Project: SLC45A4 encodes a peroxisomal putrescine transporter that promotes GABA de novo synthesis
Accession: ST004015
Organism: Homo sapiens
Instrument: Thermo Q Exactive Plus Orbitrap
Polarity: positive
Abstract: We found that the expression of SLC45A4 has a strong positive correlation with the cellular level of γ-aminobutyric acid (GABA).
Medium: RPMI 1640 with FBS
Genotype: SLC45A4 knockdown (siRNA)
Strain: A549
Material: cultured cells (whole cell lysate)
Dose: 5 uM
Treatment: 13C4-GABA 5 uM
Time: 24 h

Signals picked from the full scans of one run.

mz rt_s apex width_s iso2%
87.092 4 1.3e6 7 -
265.955 7 2.8e5 74 -
107.967 8 3.0e5 74 -
680.479 71 1.2e6 7 -
721.505 71 4.7e5 4 15
702.212 71 3.0e5 7 -
708.510 72 4.4e5 6 13
449.336 72 2.7e5 4 -
663.452 72 4.5e5 6 12
413.265 72 1.3e6 6 4
436.341 72 8.0e5 5 -
628.193 72 3.9e5 6 43
480.156 72 3.0e5 6 -
391.283 73 5.7e6 6 -
554.175 73 4.6e5 6 32
424.281 73 3.7e5 6 -
408.308 73 1.5e6 5 4
444.379 73 1.3e6 6 -
226.180 74 2.0e6 6 -
228.195 74 1.7e6 7 -
244.190 74 8.5e5 6 -
209.153 74 3.4e5 6 -
445.383 74 3.1e5 7 -
431.383 75 1.0e6 6 -
393.285 75 1.3e7 7 -
421.316 75 2.9e6 6 -
376.258 75 1.9e6 6 2
395.292 75 3.7e5 6 -
394.289 76 3.1e6 7 -
398.241 76 1.7e6 7 -
422.320 76 6.9e5 6 -
830.565 78 3.5e5 6 -
332.330 78 7.6e5 5 -
834.598 78 6.9e5 5 -
806.567 79 1.1e6 5 -
836.614 79 6.7e5 6 -
832.582 79 5.7e5 6 -
794.602 79 5.0e5 6 -
792.586 79 4.4e5 5 -
808.582 79 3.0e6 5 -
